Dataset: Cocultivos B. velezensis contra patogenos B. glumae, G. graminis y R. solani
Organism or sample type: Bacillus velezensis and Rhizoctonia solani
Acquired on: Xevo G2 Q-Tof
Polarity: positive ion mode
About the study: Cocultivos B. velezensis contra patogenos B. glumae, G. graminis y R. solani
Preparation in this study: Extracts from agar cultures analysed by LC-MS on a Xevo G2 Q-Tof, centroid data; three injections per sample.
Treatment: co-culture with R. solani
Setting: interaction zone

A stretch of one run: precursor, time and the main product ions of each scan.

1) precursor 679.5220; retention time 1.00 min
100.1155 / 38
128.0749 / 5
182.1586 / 28
209.1702 / 77
210.1555 / 100
211.1582 / 9
226.1978 / 14
227.1834 / 6
228.1658 / 8
309.2620 / 6
326.2866 / 20
336.2362 / 21
337.2274 / 8
343.3127 / 6
435.3423 / 14
436.3329 / 7
452.3693 / 14
453.3573 / 7
552.4584 / 8
661.5131 / 16
662.5114 / 6
679.5227 / 98

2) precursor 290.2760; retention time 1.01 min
74.0630 / 3
88.0791 / 100
89.0822 / 3
118.0901 / 16
242.2539 / 75
243.2582 / 11
272.2643 / 2
290.2732 / 3

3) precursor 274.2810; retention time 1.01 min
70.0641 / 11
82.0707 / 5
84.0486 / 21
84.0852 / 8
88.0790 / 24
91.0586 / 22
94.0337 / 6
96.0480 / 27
97.0320 / 11
97.1049 / 8
98.0592 / 11
100.1167 / 8
102.0627 / 6
103.0580 / 35
106.0865 / 8
108.0485 / 7
119.0486 / 8
120.0854 / 100
138.0603 / 42
144.0654 / 15
159.0940 / 5
274.2831 / 18

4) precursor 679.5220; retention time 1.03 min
100.1158 / 32
111.0469 / 4
139.0913 / 6
182.1585 / 27
209.1700 / 76
210.1559 / 100
211.1581 / 8
226.1981 / 10
227.1837 / 5
228.1658 / 7
309.2595 / 6
326.2877 / 17
336.2364 / 19
337.2255 / 7
435.3430 / 12
436.3356 / 8
452.3684 / 11
453.3596 / 8
552.4573 / 9
661.5121 / 17
662.5086 / 6
679.5250 / 95

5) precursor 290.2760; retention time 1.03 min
74.0622 / 2
88.0790 / 100
89.0826 / 3
118.0897 / 13
122.0843 / 1
242.2535 / 66
243.2562 / 10
244.2578 / 1
272.2646 / 1
290.2751 / 1

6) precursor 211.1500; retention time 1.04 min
70.0681 / 100
71.0708 / 5
72.0491 / 10
72.0822 / 4
77.0424 / 6
80.0541 / 5
85.0308 / 6
86.1002 / 24
94.0688 / 7
97.0805 / 5
98.0629 / 49
111.0477 / 5
113.1104 / 5
114.0937 / 9
123.0205 / 5
125.0744 / 12
127.0877 / 4
137.0743 / 5
138.1328 / 39
141.1055 / 4
153.0686 / 11
154.0770 / 38

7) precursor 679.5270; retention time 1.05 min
100.1157 / 36
128.0753 / 4
139.0907 / 6
182.1584 / 23
209.1702 / 74
210.1549 / 100
211.1588 / 7
226.1971 / 10
227.1789 / 4
228.1659 / 9
309.2627 / 5
326.2870 / 19
336.2341 / 16
337.2276 / 10
343.3119 / 5
435.3422 / 8
436.3302 / 8
452.3679 / 11
453.3618 / 11
552.4563 / 6
661.5091 / 16
679.5248 / 95

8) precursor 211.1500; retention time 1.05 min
70.0686 / 100
72.0481 / 10
80.0529 / 3
82.0667 / 3
86.0999 / 15
91.0487 / 5
95.0902 / 4
96.0822 / 4
98.0630 / 39
108.0832 / 6
110.0642 / 5
114.0931 / 18
125.0705 / 5
138.1330 / 23
139.1354 / 3
141.1083 / 3
153.0702 / 16
154.0781 / 22
155.1642 / 4
167.0692 / 4
170.1624 / 3
211.1465 / 4

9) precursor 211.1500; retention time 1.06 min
68.0535 / 5
70.0685 / 100
71.0714 / 6
72.0470 / 6
82.0674 / 5
86.1007 / 20
98.0630 / 57
108.0859 / 4
109.0911 / 4
112.0304 / 6
114.0921 / 11
125.0736 / 9
126.0833 / 4
126.1358 / 6
137.0768 / 8
138.1316 / 51
153.0723 / 7
154.0772 / 47
155.1585 / 5
167.0697 / 8
170.1597 / 4
183.1573 / 4

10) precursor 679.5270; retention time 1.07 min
100.1150 / 35
128.0752 / 4
182.1586 / 27
209.1704 / 75
210.1551 / 97
211.1560 / 8
226.1958 / 10
228.1671 / 8
309.2616 / 8
326.2867 / 19
335.2501 / 4
336.2363 / 18
337.2300 / 8
343.3155 / 6
435.3463 / 11
436.3338 / 8
452.3676 / 11
453.3618 / 9
552.4617 / 8
661.5148 / 17
662.5143 / 9
679.5233 / 100

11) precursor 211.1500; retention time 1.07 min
70.0684 / 100
71.0750 / 5
72.0487 / 10
85.0435 / 4
86.1000 / 15
96.0849 / 4
98.0630 / 64
99.0662 / 4
100.0814 / 4
110.0657 / 6
111.0526 / 11
112.0320 / 4
114.0955 / 12
125.0793 / 8
126.0472 / 5
137.0764 / 6
138.1317 / 40
139.1301 / 6
153.0699 / 14
154.0785 / 24
167.0777 / 4
211.1472 / 4

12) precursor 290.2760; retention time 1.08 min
74.0633 / 2
86.0619 / 1
88.0791 / 100
89.0831 / 2
91.0583 / 1
100.0781 / 2
103.0586 / 3
105.0749 / 1
118.0909 / 13
120.0853 / 1
132.0473 / 1
136.0741 / 2
242.2545 / 77
243.2596 / 9
272.2578 / 1

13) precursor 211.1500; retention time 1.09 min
70.0686 / 100
72.0472 / 7
77.0410 / 3
85.0216 / 3
86.1002 / 24
94.0650 / 5
97.0442 / 4
98.0630 / 50
99.0694 / 7
108.0805 / 5
110.0633 / 9
112.0330 / 4
114.0950 / 9
125.0764 / 8
138.1320 / 35
140.0543 / 3
153.0606 / 3
153.0734 / 5
154.0771 / 24
167.0736 / 4
183.1595 / 6
211.1489 / 5

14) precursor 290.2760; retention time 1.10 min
74.0656 / 2
86.0665 / 2
88.0792 / 100
89.0822 / 3
89.9287 / 1
91.0576 / 2
100.0777 / 1
105.0766 / 2
118.0900 / 13
120.0865 / 3
121.0676 / 1
122.0270 / 1
122.0913 / 1
130.0724 / 2
131.0910 / 1
158.0694 / 1
190.1638 / 1
198.2215 / 2
242.2538 / 76
243.2564 / 8
272.2646 / 1
290.2784 / 2

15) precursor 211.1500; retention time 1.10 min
68.0491 / 4
70.0688 / 100
71.0719 / 4
72.0463 / 14
82.0692 / 5
86.1001 / 21
91.0583 / 4
94.0666 / 3
96.0869 / 5
98.0632 / 55
108.0839 / 4
110.0644 / 9
114.0955 / 10
115.0522 / 6
125.0799 / 6
138.1313 / 44
140.0554 / 4
141.0658 / 5
153.0705 / 9
154.0786 / 29
155.1602 / 7
168.0840 / 4

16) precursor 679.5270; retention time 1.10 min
100.1163 / 31
139.0899 / 4
182.1605 / 26
209.1707 / 80
210.1561 / 98
211.1567 / 11
226.1968 / 11
227.1804 / 6
228.1681 / 6
309.2638 / 8
326.2885 / 22
336.2346 / 20
337.2285 / 10
343.3164 / 8
435.3450 / 15
436.3361 / 5
452.3653 / 16
453.3682 / 9
552.4557 / 10
661.5081 / 16
662.5203 / 5
679.5226 / 100

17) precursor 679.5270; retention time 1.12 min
100.1160 / 50
128.0730 / 7
139.0903 / 7
182.1586 / 24
209.1700 / 66
210.1555 / 89
211.1532 / 7
226.1965 / 12
227.1811 / 7
228.1662 / 7
326.2866 / 24
327.2928 / 7
336.2306 / 13
337.2227 / 7
343.3093 / 7
435.3447 / 12
436.3338 / 8
452.3662 / 8
453.3544 / 12
552.4514 / 7
661.5186 / 23
679.5218 / 100

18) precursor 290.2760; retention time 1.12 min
71.0895 / 3
74.0622 / 3
78.0377 / 3
88.0795 / 100
89.0812 / 5
91.0588 / 7
103.0591 / 4
105.0714 / 6
115.0569 / 3
117.0695 / 4
118.0899 / 11
120.0850 / 9
121.0637 / 3
128.0577 / 3
130.0652 / 6
145.0678 / 2
146.0983 / 3
158.0304 / 3
158.0639 / 5
212.9654 / 2
242.2545 / 68
243.2594 / 10

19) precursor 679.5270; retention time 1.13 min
100.1166 / 36
120.0744 / 9
128.0730 / 7
139.0871 / 8
140.0779 / 7
182.1596 / 43
209.1702 / 71
210.1552 / 100
210.1781 / 11
211.1550 / 14
226.1934 / 14
228.1636 / 8
309.2584 / 7
326.2860 / 29
336.2336 / 27
435.3374 / 29
436.3141 / 7
436.3384 / 13
452.3723 / 18
453.3473 / 8
661.5149 / 25
679.5215 / 81

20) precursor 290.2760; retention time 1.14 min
74.0629 / 16
88.0793 / 100
91.0569 / 12
103.0588 / 22
105.0776 / 13
118.0916 / 28
120.0877 / 17
122.0324 / 9
128.0564 / 13
130.0703 / 10
131.0830 / 12
132.0476 / 8
135.1000 / 8
158.0702 / 9
167.0999 / 9
172.0995 / 13
176.0581 / 7
177.1427 / 8
184.0865 / 10
242.2563 / 90
242.2751 / 18
243.2572 / 18

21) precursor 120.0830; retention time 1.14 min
65.0400 / 6
77.0426 / 100
78.0452 / 7
78.0509 / 3
80.0537 / 5
91.0565 / 22
92.0526 / 13
92.0598 / 5
92.0637 / 4
92.0794 / 2
94.0591 / 3
95.0545 / 2
96.0809 / 4
103.0575 / 27
104.0517 / 3
104.0664 / 2
106.0675 / 4
109.0706 / 2
117.0619 / 2

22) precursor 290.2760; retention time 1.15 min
84.0459 / 11
88.0388 / 20
88.0792 / 100
91.0606 / 48
102.0458 / 20
103.0573 / 16
106.0883 / 10
107.0759 / 26
108.0811 / 11
118.0913 / 24
118.1112 / 10
120.0842 / 24
127.0606 / 11
128.0519 / 16
130.0731 / 14
130.9923 / 10
131.0508 / 13
150.0465 / 11
178.1609 / 14
242.2543 / 70
243.2577 / 19
290.2768 / 13

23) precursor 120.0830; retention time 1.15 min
62.0468 / 4
65.0434 / 15
77.0421 / 100
78.0461 / 21
80.0527 / 4
81.0553 / 6
91.0581 / 67
92.0587 / 5
94.0699 / 4
97.0845 / 5
102.0498 / 4
103.0583 / 38
104.0529 / 5
118.0752 / 11

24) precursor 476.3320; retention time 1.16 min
79.0521 / 23
81.0705 / 17
83.0507 / 25
91.0568 / 27
93.0750 / 32
95.0882 / 51
109.1057 / 16
120.0685 / 20
120.0860 / 60
121.1041 / 37
130.1616 / 15
136.0629 / 12
136.0756 / 13
145.1010 / 25
174.1066 / 13
251.1620 / 15
280.3039 / 25
282.2782 / 30
290.2881 / 36
308.3041 / 100
326.3089 / 33
343.2883 / 15

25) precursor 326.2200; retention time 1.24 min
153.0746 / 1
156.0861 / 1
167.0779 / 3
168.0852 / 100
169.0902 / 13
170.1009 / 13
171.1038 / 2
182.1017 / 1
209.8758 / 1
212.1487 / 76
213.1525 / 10
282.1560 / 9
283.1586 / 2
326.2195 / 25

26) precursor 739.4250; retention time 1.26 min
70.0686 / 30
84.0473 / 35
86.0994 / 16
91.0572 / 19
101.0736 / 11
102.0570 / 38
115.0900 / 74
136.0804 / 100
137.0812 / 9
141.1086 / 14
198.1270 / 8
226.1234 / 54
231.1070 / 12
247.1090 / 10
249.1664 / 18
268.2695 / 23
274.1245 / 9
326.1574 / 7
389.1873 / 8
523.2574 / 7
620.3054 / 9
675.4414 / 13

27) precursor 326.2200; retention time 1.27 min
167.0785 / 2
168.0852 / 100
169.0897 / 12
170.1001 / 15
171.1023 / 2
211.1441 / 1
212.1487 / 77
213.1519 / 11
282.1556 / 19
283.1550 / 4
326.2187 / 32

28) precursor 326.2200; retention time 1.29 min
81.0742 / 2
91.0566 / 6
95.0896 / 2
117.0125 / 3
123.0803 / 3
152.0301 / 3
168.0851 / 100
169.0896 / 23
170.0990 / 23
171.0760 / 2
209.8759 / 6
210.0829 / 3
210.8769 / 3
212.0927 / 3
212.1477 / 81
213.1519 / 12
227.8915 / 4
238.1670 / 3
251.7278 / 3
282.1549 / 26
283.1543 / 8
326.2201 / 57

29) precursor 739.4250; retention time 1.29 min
70.0684 / 36
84.0469 / 34
86.0991 / 20
91.0585 / 17
102.0582 / 45
115.0903 / 100
136.0789 / 89
141.1109 / 12
155.0867 / 12
226.1231 / 85
227.1230 / 10
231.1040 / 22
246.1324 / 11
247.1081 / 12
249.1645 / 24
260.1453 / 11
264.1385 / 12
265.1286 / 11
268.2673 / 12
302.1436 / 12
620.3253 / 15
677.3174 / 12

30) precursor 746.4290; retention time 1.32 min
70.0689 / 30
84.0468 / 34
86.0984 / 26
102.0584 / 52
115.0907 / 100
136.0781 / 71
169.1364 / 28
181.0967 / 17
187.0773 / 19
198.1307 / 26
226.1252 / 73
227.1327 / 24
231.1017 / 19
246.1303 / 16
247.1190 / 14
249.1670 / 14
254.2468 / 14
292.1336 / 18
412.2240 / 25
555.3137 / 16
602.3214 / 19
620.3166 / 32

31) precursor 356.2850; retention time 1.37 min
67.0569 / 38
79.0576 / 59
86.0987 / 42
95.0876 / 53
97.0722 / 29
106.0509 / 100
107.0887 / 34
109.1011 / 31
110.0638 / 29
110.1099 / 28
117.0730 / 34
120.0869 / 30
128.1001 / 46
135.0324 / 41
135.0412 / 28
139.9606 / 34
152.0637 / 83
153.0638 / 31
158.0860 / 46
182.1244 / 55
216.1328 / 42
246.1366 / 30

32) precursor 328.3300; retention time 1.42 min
78.0391 / 23
86.1018 / 18
91.0612 / 21
94.0323 / 15
99.0179 / 13
111.0514 / 12
115.0539 / 11
118.0900 / 11
121.1067 / 16
179.0878 / 18
185.1135 / 14
195.0816 / 12
198.9311 / 10
209.8795 / 100
210.8748 / 55
220.0879 / 14
225.9822 / 17
227.8891 / 39
244.1027 / 14
283.3428 / 11
292.3048 / 20
310.3123 / 21

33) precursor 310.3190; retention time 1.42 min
81.0715 / 16
91.0594 / 57
93.0756 / 27
105.0636 / 20
111.0470 / 13
117.0731 / 12
126.0890 / 12
129.0734 / 12
154.0702 / 10
167.0620 / 12
168.0828 / 18
181.0916 / 27
190.0609 / 10
193.1021 / 10
207.0976 / 12
209.8774 / 100
210.1297 / 21
210.8864 / 39
227.8902 / 41
228.1492 / 9
264.0861 / 12
310.3205 / 25

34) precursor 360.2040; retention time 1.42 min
77.0416 / 6
79.0583 / 15
84.0482 / 2
93.0695 / 2
103.0571 / 63
104.0616 / 7
105.0729 / 2
107.0529 / 17
114.0589 / 5
131.0513 / 9
153.0674 / 1
168.0848 / 56
169.0894 / 6
170.1011 / 8
171.1053 / 1
182.1038 / 6
212.1493 / 100
213.1539 / 11
214.1547 / 1
226.0923 / 2
316.1407 / 6
360.2039 / 24

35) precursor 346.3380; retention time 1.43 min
60.0476 / 54
67.0590 / 26
69.0734 / 37
77.0425 / 32
79.0581 / 42
81.0736 / 54
82.0691 / 20
83.0884 / 44
91.0598 / 28
93.0723 / 34
95.0875 / 97
96.0876 / 33
97.1027 / 17
99.0756 / 19
109.1071 / 27
280.3043 / 34
282.3198 / 52
283.3279 / 18
292.3051 / 65
298.3173 / 66
299.3172 / 29
310.3180 / 100

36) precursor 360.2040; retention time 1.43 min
77.0420 / 7
79.0573 / 12
80.0610 / 2
84.0474 / 2
93.0706 / 2
103.0575 / 55
104.0618 / 4
105.0736 / 3
107.0526 / 21
108.0557 / 3
114.0569 / 3
131.0515 / 8
168.0848 / 51
169.0896 / 6
170.1003 / 9
182.1026 / 7
212.1487 / 100
213.1512 / 12
214.1560 / 2
316.1364 / 5
317.1396 / 2
360.2037 / 24

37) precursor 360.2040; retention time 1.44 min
77.0414 / 7
79.0571 / 13
84.0477 / 5
91.0580 / 2
103.0572 / 50
104.0624 / 3
105.0735 / 2
107.0520 / 19
131.0516 / 8
158.1158 / 2
167.0785 / 3
168.0856 / 52
169.0883 / 9
170.1015 / 8
182.0995 / 8
212.1492 / 100
213.1512 / 6
226.0878 / 2
256.0788 / 2
316.1374 / 10
317.1504 / 2
360.2046 / 21

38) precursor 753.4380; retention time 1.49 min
70.0691 / 52
84.0473 / 44
86.0974 / 15
91.0565 / 16
102.0579 / 50
115.0902 / 100
136.0802 / 80
140.0747 / 17
169.1388 / 13
198.1280 / 14
203.1082 / 14
226.1246 / 96
227.1241 / 16
231.1038 / 12
241.0919 / 15
247.1146 / 14
249.1677 / 39
268.2683 / 30
389.1974 / 12
523.2756 / 17
620.3144 / 13
675.4308 / 22

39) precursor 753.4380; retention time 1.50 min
70.0686 / 19
72.0843 / 14
84.0485 / 30
91.0562 / 19
102.0585 / 39
115.0912 / 100
119.0538 / 17
136.0814 / 70
198.1246 / 42
202.0944 / 29
203.1076 / 13
226.1237 / 63
249.1635 / 39
260.1441 / 11
268.1362 / 13
268.2680 / 29
361.1921 / 11
398.2982 / 22
412.2314 / 21
620.3150 / 16
640.4209 / 10
675.4581 / 14

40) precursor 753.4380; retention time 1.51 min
70.0707 / 22
84.0460 / 35
102.0577 / 19
115.0901 / 82
136.0809 / 60
169.1382 / 23
198.1305 / 17
199.1102 / 16
226.1251 / 100
231.1013 / 24
247.1145 / 26
249.1613 / 15
268.1409 / 14
274.1266 / 13
277.1610 / 13
344.1699 / 12
370.3126 / 15
389.2025 / 12
493.2424 / 18
552.2776 / 11
608.3584 / 18
620.3212 / 11

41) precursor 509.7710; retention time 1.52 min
74.0622 / 8
84.0483 / 11
97.0303 / 7
107.0516 / 7
111.0526 / 8
112.0745 / 10
119.0508 / 13
126.0577 / 12
136.0802 / 23
160.0797 / 7
170.1584 / 100
171.1657 / 7
182.1599 / 13
184.2131 / 7
198.1539 / 36
198.2256 / 19
199.0727 / 6
199.2375 / 8
210.1527 / 21
256.1688 / 6
261.1022 / 8
314.2966 / 7

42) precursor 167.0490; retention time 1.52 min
66.0376 / 15
70.0670 / 5
76.0212 / 6
78.0344 / 7
91.0590 / 5
94.0335 / 100
101.0481 / 7
104.0151 / 50
112.0382 / 7
112.9583 / 5
115.0624 / 11
116.0604 / 5
117.0635 / 7
120.0456 / 5
120.0849 / 9
122.0312 / 23
139.0588 / 19
140.0662 / 10
142.0745 / 8
153.0645 / 5
165.0677 / 8
165.0857 / 6

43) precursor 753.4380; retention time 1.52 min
70.0672 / 35
84.0472 / 24
86.1023 / 16
102.0544 / 52
115.0901 / 54
136.0801 / 100
137.0813 / 16
183.1074 / 15
203.1031 / 23
204.9847 / 14
226.1245 / 39
231.1008 / 21
243.1115 / 13
249.1644 / 28
250.1263 / 20
268.2700 / 16
281.1270 / 16
346.2126 / 14
474.0766 / 14
522.3211 / 13
544.2774 / 18
551.1700 / 14

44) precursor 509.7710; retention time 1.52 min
84.0471 / 6
85.0694 / 5
88.1160 / 5
91.0572 / 9
93.0740 / 5
100.0791 / 5
100.1148 / 15
107.0540 / 8
111.0483 / 5
128.0768 / 5
136.0783 / 26
146.0592 / 5
170.1584 / 100
171.1626 / 17
182.1588 / 17
198.1536 / 67
198.2245 / 10
209.1723 / 9
210.1533 / 30
211.1564 / 5
219.0809 / 5
226.1993 / 4

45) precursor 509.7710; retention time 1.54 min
70.0329 / 6
84.0455 / 4
85.0299 / 6
88.1166 / 8
91.0563 / 6
100.1146 / 20
109.0314 / 4
111.0466 / 9
136.0798 / 28
152.1466 / 7
170.1586 / 100
171.1602 / 5
182.1589 / 28
197.1708 / 7
198.1551 / 74
198.2251 / 9
199.1532 / 6
209.1697 / 9
210.1542 / 44
211.1640 / 4
297.2597 / 7
314.2843 / 12

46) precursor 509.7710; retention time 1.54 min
84.0482 / 6
85.0703 / 4
88.1190 / 6
100.1149 / 5
109.0326 / 5
110.0636 / 5
111.0428 / 4
128.0773 / 6
136.0782 / 24
152.1498 / 4
170.1588 / 100
171.1639 / 8
182.1601 / 20
197.1688 / 7
198.1541 / 53
198.2274 / 13
199.1549 / 6
209.1678 / 9
210.1550 / 18
290.0747 / 5
297.2549 / 5
314.2857 / 10

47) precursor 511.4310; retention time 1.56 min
84.0500 / 6
88.1174 / 5
91.0548 / 5
95.0187 / 4
100.1143 / 19
110.0349 / 5
111.0477 / 4
127.0536 / 6
128.0758 / 4
133.0668 / 5
136.0621 / 7
136.0791 / 7
145.0668 / 4
170.1584 / 100
171.0791 / 4
171.1601 / 6
182.1591 / 18
198.1556 / 44
199.1570 / 16
209.1765 / 9
210.1531 / 19
314.2887 / 5

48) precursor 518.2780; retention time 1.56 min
84.0491 / 14
87.0589 / 9
91.0572 / 22
107.0514 / 20
119.0530 / 15
125.0745 / 7
126.0599 / 7
136.0794 / 100
137.0811 / 7
139.0523 / 7
143.0875 / 6
146.0622 / 8
157.0657 / 7
171.0795 / 9
188.0760 / 9
189.0892 / 6
198.2267 / 93
199.2316 / 12
217.0825 / 6
233.0961 / 15
261.0845 / 6
281.2638 / 7

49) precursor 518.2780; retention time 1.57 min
84.0485 / 10
87.0594 / 7
91.0575 / 22
102.0593 / 6
107.0509 / 11
116.0743 / 12
119.0535 / 7
126.0591 / 12
136.0795 / 100
143.0857 / 8
147.0503 / 10
150.0201 / 5
153.0712 / 5
188.0733 / 7
189.0932 / 7
198.2268 / 77
199.0769 / 8
199.2289 / 13
202.0920 / 7
205.1016 / 10
233.0999 / 10
254.2612 / 6

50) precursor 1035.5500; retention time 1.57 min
136.0804 / 29
198.2265 / 100
261.0927 / 21
299.2720 / 26
304.1232 / 19
330.1038 / 25
337.2574 / 29
341.2853 / 40
354.2812 / 44
392.2968 / 18
393.2910 / 35
410.3117 / 19
417.1448 / 22
455.3389 / 18
506.3357 / 35
507.3339 / 22
556.1648 / 22
614.3591 / 20
636.3740 / 26
705.3975 / 20
1000.5071 / 23
1018.5176 / 24

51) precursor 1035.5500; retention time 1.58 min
136.0804 / 80
198.2253 / 100
202.0833 / 35
278.1172 / 56
299.2773 / 27
320.1141 / 30
324.2794 / 27
331.1313 / 25
337.2425 / 39
341.2895 / 49
354.2809 / 57
365.1493 / 42
410.2943 / 28
455.3343 / 25
462.1542 / 22
500.1823 / 22
501.3294 / 26
506.3432 / 21
507.3485 / 23
517.3395 / 32
590.4061 / 29
983.5057 / 31

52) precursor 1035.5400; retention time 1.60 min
136.0786 / 31
198.2234 / 100
230.0934 / 19
250.1181 / 12
299.2790 / 22
306.2477 / 11
334.1888 / 11
341.2872 / 26
348.1293 / 11
365.1461 / 11
466.3071 / 15
472.3298 / 12
483.2666 / 12
500.1788 / 16
506.3391 / 31
507.3372 / 11
563.2214 / 18
608.3619 / 12
628.5963 / 14
633.3721 / 12
688.3625 / 11
1000.5281 / 18

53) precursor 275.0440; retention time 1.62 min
88.0263 / 31
91.0574 / 55
95.0525 / 23
97.0327 / 29
108.0474 / 21
115.0565 / 28
116.0550 / 83
127.0581 / 26
128.0480 / 23
129.0737 / 100
130.0731 / 57
132.0850 / 18
132.9040 / 38
133.9120 / 54
155.0793 / 28
156.0872 / 97
157.0916 / 18
168.0879 / 27
184.0748 / 25
184.0858 / 90
201.0548 / 17
203.0811 / 36

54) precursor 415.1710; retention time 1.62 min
84.0853 / 62
86.0620 / 31
105.0736 / 18
109.0344 / 13
114.0938 / 17
115.0449 / 15
119.0873 / 14
120.0692 / 19
120.0833 / 17
121.0676 / 31
126.0962 / 100
129.0630 / 21
131.0901 / 19
140.1501 / 17
142.0836 / 39
142.9503 / 13
144.0959 / 27
158.0688 / 25
179.0785 / 35
183.0860 / 15
192.0400 / 18
197.0999 / 19

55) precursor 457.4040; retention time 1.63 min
70.0680 / 17
71.0499 / 5
81.0717 / 6
91.0585 / 5
93.0714 / 6
95.0875 / 9
98.0654 / 5
102.0592 / 8
112.0791 / 25
114.0570 / 8
116.0742 / 100
128.0730 / 5
158.0858 / 29
264.9788 / 6
282.2842 / 10
287.0828 / 5
290.2988 / 8
308.2953 / 5
310.1865 / 7
380.3227 / 15
398.3325 / 47
457.3990 / 20

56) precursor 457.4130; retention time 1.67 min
70.0683 / 47
84.0478 / 19
90.0604 / 11
95.0886 / 30
98.0858 / 11
106.0522 / 11
109.1030 / 19
114.0569 / 9
116.0738 / 100
117.0724 / 14
123.0269 / 14
128.0596 / 14
135.1237 / 15
145.1067 / 9
146.0438 / 12
158.0865 / 15
163.0441 / 9
211.1228 / 11
217.1579 / 9
380.3211 / 30
398.3304 / 10
398.3512 / 10

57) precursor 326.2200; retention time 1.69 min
91.0574 / 79
105.0721 / 23
114.0578 / 41
115.0594 / 23
116.0588 / 16
128.0639 / 23
129.0726 / 33
132.0833 / 77
150.0502 / 24
168.0854 / 63
168.1003 / 16
178.0827 / 45
180.0866 / 28
181.0860 / 22
183.1201 / 50
193.1069 / 26
195.1104 / 52
209.8776 / 100
210.1323 / 63
227.8889 / 27
228.1445 / 71
256.1360 / 30

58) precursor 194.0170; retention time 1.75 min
56.9420 / 17
72.9397 / 11
77.0341 / 19
79.0575 / 12
94.0311 / 38
102.0381 / 16
107.0561 / 19
108.0082 / 18
109.0132 / 18
117.0391 / 12
117.0785 / 14
122.0100 / 27
122.0251 / 25
128.0688 / 13
135.0225 / 29
136.0263 / 25
138.0221 / 18
138.9547 / 17
156.9642 / 17
165.9838 / 100
167.9798 / 37
178.0848 / 12

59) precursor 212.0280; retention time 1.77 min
65.0409 / 2
80.0521 / 2
90.0358 / 1
91.0459 / 1
92.0530 / 7
102.0392 / 2
108.0074 / 8
109.0144 / 18
110.0208 / 7
122.0098 / 8
124.0260 / 21
135.0184 / 70
136.0248 / 36
137.0255 / 4
138.0161 / 2
138.9696 / 2
165.9827 / 24
166.9848 / 2
167.9982 / 100
169.0011 / 8
169.9964 / 5
194.0153 / 6

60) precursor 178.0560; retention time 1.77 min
63.0251 / 6
65.0419 / 7
69.0726 / 5
71.0566 / 21
74.9958 / 5
77.0412 / 16
80.0521 / 6
86.0136 / 7
91.0519 / 10
92.0561 / 12
93.0584 / 6
104.0551 / 9
105.0407 / 7
109.9741 / 7
117.0585 / 5
131.0376 / 5
132.0490 / 100
133.0472 / 51
136.0557 / 9
154.0613 / 9
176.0608 / 7
178.0521 / 21
